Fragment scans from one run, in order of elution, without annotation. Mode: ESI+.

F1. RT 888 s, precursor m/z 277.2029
peakList <- data.frame(Mz = c(67.0538, 69.0678, 77.0386, 79.0554, 80.0584, 81.0706, 83.0875, 91.0534, 93.0706, 94.0714, 95.0857, 101.0586, 105.0685, 107.0854, 109.1013, 117.0665, 119.0889, 121.1032, 122.1235, 133.1044, 135.1181, 143.0854, 145.1031, 149.1321),
  abundance = c(22, 11, 17, 69, 4, 25, 11, 18, 100, 6, 22, 5, 20, 36, 10, 5, 16, 35, 4, 7, 25, 4, 4, 16))

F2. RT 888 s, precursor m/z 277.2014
peakList <- data.frame(Mz = c(67.0542, 69.0676, 77.0384, 78.0460, 79.0548, 80.0561, 81.0719, 83.0983, 91.0549, 93.0704, 94.0732, 95.0858, 105.0720, 107.0860, 109.1043, 119.0829, 121.1020, 131.0848, 133.0992, 135.1159),
  abundance = c(13, 13, 8, 4, 70, 5, 24, 4, 25, 100, 7, 20, 6, 48, 6, 13, 38, 5, 10, 28))

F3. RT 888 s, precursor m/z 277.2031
peakList <- data.frame(Mz = c(67.0534, 69.0696, 77.0385, 79.0541, 81.0701, 83.0840, 91.0567, 93.0705, 94.0752, 95.0847, 105.0698, 107.0846, 109.1004, 119.0925, 121.1012, 124.1311, 133.1002, 135.1187, 149.1333),
  abundance = c(18, 11, 11, 75, 33, 4, 19, 100, 7, 13, 13, 35, 9, 11, 41, 5, 10, 22, 4))

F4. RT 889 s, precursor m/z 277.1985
peakList <- data.frame(Mz = c(67.0540, 69.0700, 77.0385, 79.0543, 80.0582, 81.0677, 82.0762, 83.0857, 91.0544, 93.0715, 95.0862, 105.0427, 105.0680, 107.0849, 109.1019, 111.0874, 119.0853, 121.1016, 133.0996, 133.1319, 135.1201, 149.1306, 163.1497, 173.1522, 221.1492),
  abundance = c(21, 15, 21, 61, 5, 22, 6, 10, 33, 100, 14, 8, 13, 36, 14, 7, 10, 30, 14, 7, 21, 10, 6, 6, 6))

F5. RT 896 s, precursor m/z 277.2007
peakList <- data.frame(Mz = c(67.0554, 69.0698, 77.0374, 79.0540, 80.0537, 81.0699, 83.0820, 91.0545, 93.0705, 94.0740, 95.0868, 105.0407, 105.0714, 107.0856, 108.0901, 109.0985, 109.1174, 119.0845, 121.1031, 133.1048, 135.1158, 149.1331, 157.0990),
  abundance = c(9, 10, 14, 58, 4, 23, 8, 37, 100, 10, 14, 5, 12, 37, 6, 6, 7, 6, 24, 7, 19, 4, 5))

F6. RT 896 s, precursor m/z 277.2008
peakList <- data.frame(Mz = c(67.0544, 69.0715, 77.0364, 79.0541, 80.0606, 81.0719, 85.0697, 91.0569, 93.0705, 94.0745, 95.0875, 105.0685, 107.0851, 109.0988, 119.0866, 120.1028, 121.1011, 133.1000, 135.1158, 136.1178, 143.0893, 147.1150, 149.1342, 159.1189, 163.1408, 176.1392),
  abundance = c(20, 9, 24, 87, 9, 24, 6, 33, 100, 13, 22, 10, 46, 13, 12, 4, 39, 11, 24, 6, 6, 7, 8, 6, 7, 5))

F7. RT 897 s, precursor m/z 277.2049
peakList <- data.frame(Mz = c(67.0533, 69.0701, 77.0372, 79.0533, 81.0696, 83.0843, 91.0546, 93.0718, 94.0740, 95.0838, 97.0985, 105.0658, 107.0852, 109.1028, 110.1159, 119.0822, 121.1012, 122.1035, 123.1174, 131.0891, 133.1031, 135.1158, 173.1279),
  abundance = c(21, 8, 16, 80, 31, 9, 30, 100, 14, 34, 8, 11, 39, 15, 7, 10, 44, 13, 6, 9, 7, 32, 7))

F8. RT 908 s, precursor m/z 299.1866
peakList <- data.frame(Mz = c(69.0700, 83.0882, 91.0540, 117.0681, 128.0637, 129.0704, 130.0724, 131.0850, 132.0861, 142.0769, 143.0845, 144.0889, 145.1017, 157.1004, 159.1172, 161.0619, 169.0668, 171.0872, 173.0604, 175.0746, 176.0730, 185.1336, 187.0775, 188.0798, 189.0940, 197.1287, 199.1494, 201.0888, 203.1110, 215.1063, 216.1190, 225.1273, 226.1277, 229.1225, 243.1403, 244.1358),
  abundance = c(40, 8, 16, 32, 9, 30, 7, 65, 12, 7, 98, 10, 38, 33, 13, 12, 9, 10, 19, 67, 10, 9, 55, 9, 30, 11, 21, 29, 21, 38, 7, 99, 16, 13, 100, 21))

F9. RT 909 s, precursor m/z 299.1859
peakList <- data.frame(Mz = c(69.0696, 91.0538, 117.0693, 128.0623, 129.0694, 131.0863, 142.0774, 143.0848, 144.0902, 145.1006, 149.0630, 157.1000, 161.0582, 169.1025, 171.1178, 173.0603, 175.0751, 176.0784, 183.0791, 187.0743, 188.0761, 189.0902, 190.0931, 197.1268, 199.1494, 201.0911, 202.1024, 203.1064, 211.1124, 215.1064, 225.1268, 226.1428, 229.1244, 243.1380, 244.1416, 281.1866),
  abundance = c(27, 13, 34, 8, 40, 68, 11, 81, 13, 29, 7, 27, 9, 7, 10, 24, 72, 12, 9, 72, 9, 28, 11, 10, 24, 47, 12, 27, 8, 48, 85, 9, 16, 100, 22, 8))

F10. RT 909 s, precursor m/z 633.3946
peakList <- data.frame(Mz = c(111.1161, 123.1140, 175.0753, 176.0795, 187.0756, 188.0794, 189.0908, 190.0941, 199.1447, 201.0911, 203.1060, 215.1049, 217.1197, 229.1218, 243.1374, 244.1407, 257.1529, 299.2016, 300.2026, 561.3704, 562.3924, 579.3774, 580.3890),
  abundance = c(5, 6, 64, 6, 47, 5, 81, 13, 4, 11, 38, 7, 6, 12, 100, 17, 4, 92, 18, 14, 7, 10, 4))

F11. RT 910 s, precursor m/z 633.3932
peakList <- data.frame(Mz = c(123.1139, 143.0852, 175.0746, 176.0797, 187.0768, 188.0778, 189.0917, 190.0942, 201.0901, 203.1055, 204.1101, 215.1057, 217.1219, 229.1246, 231.1382, 243.1390, 244.1432, 281.1874, 297.1860, 299.2002, 300.2069, 301.2058, 391.2891, 561.3705, 562.3694, 579.3911, 580.3966),
  abundance = c(5, 4, 73, 11, 55, 7, 82, 15, 9, 45, 6, 16, 5, 8, 5, 89, 19, 5, 5, 100, 23, 5, 5, 16, 6, 10, 5))

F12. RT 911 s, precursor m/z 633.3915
peakList <- data.frame(Mz = c(123.1161, 175.0765, 176.0783, 187.0762, 188.0777, 189.0914, 190.0922, 199.1486, 201.0876, 203.1066, 204.1100, 215.1083, 217.1190, 229.1247, 231.1397, 243.1379, 244.1430, 297.1870, 299.2008, 300.2032, 561.3691, 562.3711, 579.3835, 580.3763, 597.3777),
  abundance = c(6, 65, 10, 45, 6, 72, 14, 4, 10, 46, 8, 14, 5, 7, 7, 91, 18, 5, 100, 24, 13, 8, 6, 7, 4))

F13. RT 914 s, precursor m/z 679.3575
peakList <- data.frame(Mz = c(125.1324, 133.1203, 173.1287, 189.0863, 191.0685, 205.0826, 207.0634, 211.1093, 219.1327, 221.0779, 237.1445, 243.1389, 257.1140, 259.1313, 269.1831, 271.1302, 271.2480, 273.1512, 274.1463, 275.1316, 279.1756, 285.1777, 286.1896, 299.2062, 313.1781, 314.1785, 315.1950, 329.1829, 331.1904, 332.1913, 333.2060, 349.2536, 350.1967, 371.2318, 661.3831, 664.4034),
  abundance = c(5, 5, 6, 6, 11, 12, 6, 6, 5, 7, 6, 13, 7, 12, 13, 18, 8, 19, 6, 6, 5, 12, 5, 6, 100, 14, 20, 9, 66, 15, 7, 6, 8, 7, 7, 9))

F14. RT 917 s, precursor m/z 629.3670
peakList <- data.frame(Mz = c(175.0755, 187.0744, 189.0897, 243.1348, 299.2004, 315.1946, 316.1983, 317.2127, 318.2171),
  abundance = c(6, 6, 6, 5, 8, 100, 25, 12, 4))

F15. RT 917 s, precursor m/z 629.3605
peakList <- data.frame(Mz = c(175.0748, 189.0878, 299.2018, 315.1951, 316.1953, 317.2109),
  abundance = c(6, 5, 7, 100, 25, 19))

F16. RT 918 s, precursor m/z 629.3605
peakList <- data.frame(Mz = c(299.2040, 315.1952, 316.1989, 317.2097),
  abundance = c(5, 100, 18, 13))

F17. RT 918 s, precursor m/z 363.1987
peakList <- data.frame(Mz = c(117.0952, 187.0726, 191.0724, 205.0463, 205.0847, 206.0903, 206.1327, 213.0917, 215.1024, 219.1003, 220.1011, 233.1143, 236.1600, 245.1668, 246.1229, 261.1474, 285.1826, 295.1750, 313.1815, 317.2135, 343.1490, 354.1458),
  abundance = c(5, 27, 5, 12, 22, 4, 6, 4, 5, 100, 14, 6, 5, 5, 4, 4, 6, 5, 5, 7, 8, 4))

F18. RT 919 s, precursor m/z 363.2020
peakList <- data.frame(Mz = c(109.1053, 175.1114, 187.0736, 188.0806, 191.0738, 205.0872, 215.1056, 219.1016, 220.1054, 233.1199, 261.1583, 285.1847, 295.1392, 313.1751, 317.2128, 327.1879),
  abundance = c(4, 6, 30, 9, 10, 44, 9, 100, 16, 7, 5, 19, 4, 8, 7, 5))

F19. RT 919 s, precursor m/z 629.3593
peakList <- data.frame(Mz = c(259.1371, 315.1930, 316.1983, 317.2166, 318.2034),
  abundance = c(5, 100, 24, 16, 4))

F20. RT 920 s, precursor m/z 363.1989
peakList <- data.frame(Mz = c(81.0681, 159.0792, 165.0754, 175.1093, 187.0769, 188.0808, 201.0920, 205.0859, 213.0929, 215.1025, 219.1020, 220.1102, 229.1234, 233.1152, 261.1472, 285.1822, 313.1805, 317.2060),
  abundance = c(5, 5, 7, 5, 26, 6, 4, 32, 4, 9, 100, 19, 9, 11, 4, 10, 7, 9))

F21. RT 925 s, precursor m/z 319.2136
peakList <- data.frame(Mz = c(71.0845, 91.0510, 95.0852, 117.0689, 131.0884, 143.0924, 145.1034, 146.1011, 149.0669, 150.0626, 155.1017, 159.0795, 159.1153, 161.0593, 171.0820, 173.0981, 175.0756, 187.0786, 187.9004, 189.0919, 190.0958, 203.1047, 204.1296),
  abundance = c(5, 5, 5, 11, 9, 8, 54, 11, 5, 5, 5, 5, 7, 14, 5, 8, 29, 6, 6, 100, 11, 13, 5))

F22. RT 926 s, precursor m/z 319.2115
peakList <- data.frame(Mz = c(105.0765, 117.0709, 131.0842, 145.1008, 146.1044, 149.0579, 161.0603, 171.0794, 173.0957, 175.0769, 189.0905, 190.0953, 203.1060, 204.1066),
  abundance = c(5, 10, 10, 66, 9, 5, 5, 5, 7, 14, 100, 7, 9, 4))

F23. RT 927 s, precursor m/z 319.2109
peakList <- data.frame(Mz = c(91.0539, 105.0684, 117.0707, 131.0895, 145.1014, 146.1026, 161.0633, 173.0923, 175.0736, 189.0914, 190.0941, 203.1046, 204.1075),
  abundance = c(6, 7, 13, 5, 65, 12, 7, 6, 18, 100, 15, 13, 4))

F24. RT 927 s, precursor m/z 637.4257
peakList <- data.frame(Mz = c(175.0790, 189.0926, 190.0939, 205.0871, 280.0723, 299.1906, 300.2382, 301.2170, 302.2179, 303.2204, 313.1725, 317.2051, 317.2554, 318.2166, 319.2303, 320.2209, 333.2281, 364.2108, 431.0525),
  abundance = c(11, 64, 6, 6, 5, 8, 5, 100, 40, 8, 9, 10, 7, 10, 45, 16, 6, 6, 7))

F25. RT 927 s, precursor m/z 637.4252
peakList <- data.frame(Mz = c(189.0931, 190.0912, 203.1079, 301.2145, 302.2192, 303.2204, 317.2112, 319.2263, 320.2337, 329.1722, 331.2159, 621.3428),
  abundance = c(41, 10, 6, 100, 22, 4, 12, 42, 14, 5, 5, 5))

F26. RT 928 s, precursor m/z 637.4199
peakList <- data.frame(Mz = c(137.0440, 189.0908, 190.0868, 191.0738, 191.1212, 203.1029, 217.0911, 273.1493, 301.2151, 302.2185, 303.2156, 317.2011, 318.2112, 319.2251, 319.3491, 320.2245, 331.1881),
  abundance = c(4, 61, 10, 5, 4, 12, 6, 9, 100, 26, 4, 14, 7, 57, 4, 10, 7))

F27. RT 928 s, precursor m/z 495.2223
peakList <- data.frame(Mz = c(69.0746, 109.0998, 111.1154, 137.0536, 159.0808, 161.0908, 163.0413, 173.0601, 177.0550, 181.0574, 189.0923, 191.0689, 192.0747, 203.0724, 205.0878, 206.0910, 215.1439, 217.0824, 217.1417, 219.1057, 231.1032, 241.1176, 245.1172, 246.1192, 247.1378, 259.1324, 260.1352, 269.1872, 273.1421, 297.1922, 315.1967, 316.1962, 431.2910, 449.2298, 450.2491, 459.2239),
  abundance = c(12, 7, 6, 5, 5, 9, 7, 5, 8, 5, 14, 60, 5, 32, 80, 22, 28, 8, 6, 22, 22, 8, 24, 7, 11, 100, 21, 5, 9, 6, 37, 10, 5, 15, 10, 6))

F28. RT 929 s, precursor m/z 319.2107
peakList <- data.frame(Mz = c(91.0547, 105.0717, 117.0683, 129.0723, 131.0869, 145.1015, 146.1025, 161.0583, 171.0826, 173.0976, 175.0736, 189.0914, 190.0931, 203.1073),
  abundance = c(5, 6, 15, 4, 8, 61, 7, 7, 5, 10, 23, 100, 16, 14))

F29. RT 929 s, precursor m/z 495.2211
peakList <- data.frame(Mz = c(69.0723, 159.0819, 161.1026, 163.0383, 173.0892, 187.0821, 189.0526, 191.0710, 192.0775, 203.0733, 204.0773, 204.1234, 205.0869, 206.0877, 215.1435, 217.0921, 219.1028, 220.1022, 231.1039, 233.1106, 241.1133, 245.1167, 247.1315, 259.1306, 260.1363, 271.2016, 272.2075, 277.1833, 315.1952, 316.1928, 431.2153, 449.2256, 449.2875, 450.2533, 459.2060),
  abundance = c(9, 11, 9, 9, 6, 6, 9, 65, 7, 30, 5, 6, 100, 20, 20, 11, 40, 6, 23, 6, 7, 24, 10, 97, 17, 11, 5, 5, 37, 7, 4, 22, 10, 6, 12))

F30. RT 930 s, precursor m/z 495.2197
peakList <- data.frame(Mz = c(83.0866, 97.1009, 109.0990, 159.0812, 161.0942, 163.0389, 189.0542, 189.0832, 191.0711, 192.0697, 201.1174, 203.0721, 204.0740, 205.0855, 206.0897, 215.1429, 217.0981, 219.1031, 231.1019, 232.1051, 241.1250, 245.1162, 246.1181, 247.1326, 259.1327, 260.1378, 269.1963, 271.2079, 297.1851, 315.1988, 316.1982, 449.2266, 450.2305, 459.2185),
  abundance = c(5, 5, 9, 7, 6, 12, 5, 5, 54, 11, 4, 27, 6, 100, 18, 30, 5, 32, 19, 7, 6, 14, 6, 8, 92, 19, 5, 11, 5, 24, 13, 23, 7, 8))

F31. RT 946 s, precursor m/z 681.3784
peakList <- data.frame(Mz = c(191.0707, 203.0926, 205.0865, 206.0847, 219.1085, 219.2240, 229.1583, 241.1208, 257.1864, 259.1301, 260.1338, 269.1853, 270.2131, 271.1289, 273.1498, 285.1851, 291.1656, 297.1855, 298.1877, 299.1939, 313.1781, 314.1836, 315.1947, 316.1947, 317.2430, 330.1607, 331.1915, 332.2000, 333.2225, 349.2044, 557.3154, 574.3661, 589.4384, 645.3857, 646.3604, 647.3643),
  abundance = c(17, 7, 19, 4, 9, 5, 4, 11, 5, 73, 13, 23, 7, 5, 13, 17, 6, 100, 20, 10, 51, 17, 71, 13, 5, 5, 41, 6, 6, 8, 5, 5, 6, 10, 7, 5))

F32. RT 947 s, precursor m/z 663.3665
peakList <- data.frame(Mz = c(109.1040, 187.0736, 191.0738, 203.0706, 205.0914, 227.1451, 239.0957, 241.1184, 241.2366, 255.1681, 257.1186, 259.1319, 260.1380, 269.1789, 271.1259, 273.1412, 274.1500, 285.1892, 286.1721, 291.1555, 295.1740, 297.1865, 298.1909, 299.1745, 313.1805, 314.1812, 315.1970, 316.2043, 331.0800, 331.1915, 332.1953, 349.1619, 609.5231, 645.3566, 646.3671, 647.3710),
  abundance = c(5, 12, 9, 5, 27, 7, 11, 15, 5, 9, 9, 100, 15, 13, 9, 10, 8, 18, 5, 8, 10, 94, 25, 10, 38, 6, 53, 15, 7, 18, 7, 5, 6, 7, 7, 7))

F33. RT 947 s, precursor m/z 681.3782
peakList <- data.frame(Mz = c(191.0742, 205.0853, 241.1230, 242.1297, 245.1223, 259.1319, 260.1375, 269.1903, 270.2011, 271.1279, 273.1504, 285.1837, 286.2296, 287.1963, 297.1836, 298.1855, 313.1823, 314.1834, 315.1928, 316.1979, 331.1874, 332.1892, 333.2019, 349.2122, 645.3569, 645.4435),
  abundance = c(7, 13, 8, 4, 4, 50, 10, 17, 5, 5, 9, 6, 4, 4, 100, 26, 46, 8, 64, 12, 36, 6, 8, 7, 9, 6))

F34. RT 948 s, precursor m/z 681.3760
peakList <- data.frame(Mz = c(191.0693, 205.0856, 241.1237, 245.1171, 259.1341, 260.1351, 269.1917, 271.1295, 272.1465, 273.1478, 285.1740, 291.1561, 295.1724, 297.1852, 298.1860, 313.1817, 314.1803, 315.1945, 316.1961, 331.1906, 332.1938, 349.2019, 645.3759, 646.3834),
  abundance = c(5, 15, 5, 5, 61, 12, 16, 9, 4, 5, 6, 5, 4, 100, 23, 36, 11, 54, 16, 41, 7, 6, 7, 6))

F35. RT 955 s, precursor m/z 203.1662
peakList <- data.frame(Mz = c(67.0544, 69.0686, 77.0368, 79.0539, 81.0705, 91.0543, 92.0611, 93.0727, 95.0856, 104.9092, 105.0706, 105.1309, 106.0751, 107.0836, 109.1001, 117.0711, 117.0983, 118.0791, 119.0848, 120.0872, 121.1027, 123.1192, 131.0883, 132.0945, 133.1017, 135.1414, 145.0991, 147.1188, 148.1190, 160.1222, 161.1309, 173.1254, 174.1332),
  abundance = c(22, 7, 6, 12, 17, 38, 7, 15, 21, 4, 100, 5, 6, 17, 15, 8, 4, 7, 62, 7, 13, 4, 4, 4, 50, 6, 18, 34, 8, 7, 15, 6, 6))

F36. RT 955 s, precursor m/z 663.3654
peakList <- data.frame(Mz = c(109.1024, 187.0724, 191.0712, 205.0830, 241.1219, 242.1238, 253.1628, 255.1724, 259.1304, 269.1874, 271.1321, 297.1859, 298.1836, 299.1883, 313.1812, 314.1859, 315.1897, 316.1965, 331.1904, 332.1858, 627.3561, 645.3712, 646.3828),
  abundance = c(4, 6, 4, 8, 20, 6, 4, 7, 16, 12, 9, 100, 28, 5, 23, 7, 20, 5, 13, 5, 6, 11, 7))

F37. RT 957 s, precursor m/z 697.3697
peakList <- data.frame(Mz = c(189.0538, 205.0852, 207.0686, 215.1189, 259.1318, 269.1929, 273.1495, 285.1841, 291.1585, 297.1837, 311.1654, 313.1803, 313.3465, 314.1856, 315.1868, 331.1895, 332.1907, 333.1954, 347.1890, 520.2471, 537.2437, 538.2604, 643.3497, 661.3610, 662.3685, 679.4186),
  abundance = c(6, 6, 9, 6, 8, 7, 13, 11, 5, 11, 7, 100, 4, 24, 6, 41, 16, 4, 6, 4, 11, 6, 6, 7, 6, 4))

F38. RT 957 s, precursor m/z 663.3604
peakList <- data.frame(Mz = c(187.0711, 189.0887, 205.0855, 241.1224, 255.1319, 255.1728, 259.1315, 269.1925, 271.1351, 295.1695, 297.1835, 298.1915, 299.1933, 313.1771, 314.1799, 315.1975, 331.1932, 607.3375, 608.3486, 627.3675, 645.3806),
  abundance = c(7, 4, 7, 25, 4, 4, 15, 6, 8, 4, 100, 20, 5, 14, 5, 28, 15, 4, 4, 5, 10))

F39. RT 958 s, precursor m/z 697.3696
peakList <- data.frame(Mz = c(189.0534, 205.0901, 207.0646, 229.1606, 259.1375, 269.1857, 271.1312, 271.1864, 273.1496, 274.1498, 275.1457, 285.1771, 291.1586, 297.1814, 313.1789, 314.1877, 315.1892, 331.1893, 332.1930, 349.1946, 519.2404, 537.2490, 538.2524, 661.3683, 679.3760),
  abundance = c(8, 6, 18, 5, 5, 7, 7, 5, 15, 7, 4, 12, 9, 7, 100, 19, 8, 45, 12, 9, 7, 10, 4, 9, 6))

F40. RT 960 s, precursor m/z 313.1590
peakList <- data.frame(Mz = c(109.1434, 159.0816, 161.1010, 173.0931, 187.0500, 189.0862, 199.1179, 203.0711, 213.1288, 215.1443, 217.0880, 241.1229, 245.1447, 259.1318, 260.1390),
  abundance = c(5, 6, 8, 5, 4, 5, 4, 7, 6, 12, 9, 43, 5, 100, 4))

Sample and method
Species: Eremophila phillipsii
Acquired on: micrOTOF-Q II
Sample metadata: setting: eremean; phylogenetic clade: h14; material: leaf extract
Title: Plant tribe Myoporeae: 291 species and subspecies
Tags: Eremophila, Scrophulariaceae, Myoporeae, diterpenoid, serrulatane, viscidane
